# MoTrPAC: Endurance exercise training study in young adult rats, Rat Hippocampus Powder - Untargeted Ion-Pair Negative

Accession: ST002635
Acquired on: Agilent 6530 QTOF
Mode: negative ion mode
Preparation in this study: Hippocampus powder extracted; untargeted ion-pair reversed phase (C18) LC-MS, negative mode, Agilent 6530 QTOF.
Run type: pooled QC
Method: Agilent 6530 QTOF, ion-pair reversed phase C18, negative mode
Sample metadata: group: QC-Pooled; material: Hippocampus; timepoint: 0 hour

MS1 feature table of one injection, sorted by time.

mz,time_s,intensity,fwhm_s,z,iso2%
598.945,332,1.2e3,19,-,-
465.065,333,3.6e3,6,-,-
499.965,333,3.5e3,6,-,-
696.971,333,1.7e3,5,-,-
558.988,333,1.5e3,6,-,-
695.966,333,1.3e3,6,-,-
546.883,333,1.3e3,6,-,-
99.009,334,3.2e3,16,-,-
369.008,334,1.6e3,7,-,-
728.912,334,1.3e3,7,-,-
501.981,334,1.2e3,5,-,-
117.019,335,1.8e3,11,-,-
471.051,335,1.5e3,3,-,-
449.071,336,3.7e3,6,1,-
189.004,336,3.7e3,7,-,-
422.927,336,3.1e3,15,-,-
447.017,336,3.0e3,7,-,-
628.883,336,2.8e3,9,1,-
254.991,336,2.5e3,6,-,-
444.092,336,2.1e3,6,-,-
826.898,336,1.5e3,8,-,-
596.943,337,3.9e3,11,-,-
399.938,337,2.9e3,13,-,-
238.996,337,2.6e3,12,-,-
365.037,337,2.3e3,7,-,-
630.896,337,2.2e3,10,-,-
794.955,337,1.2e3,11,-,-
575.968,337,1.1e3,10,-,-
828.913,338,1.5e3,6,-,-
808.944,338,1.3e3,6,-,-
129.020,339,4.4e3,13,-,-
632.912,339,2.6e3,8,1,-
830.923,339,1.8e3,10,-,-
115.004,340,3.3e3,8,-,-
648.199,340,2.9e3,6,1,-
895.984,340,1.7e3,9,1,53
565.037,340,1.5e3,7,-,-
112.988,341,3.5e3,13,-,-
87.009,341,3.0e3,9,-,-
351.057,341,1.9e3,10,-,-
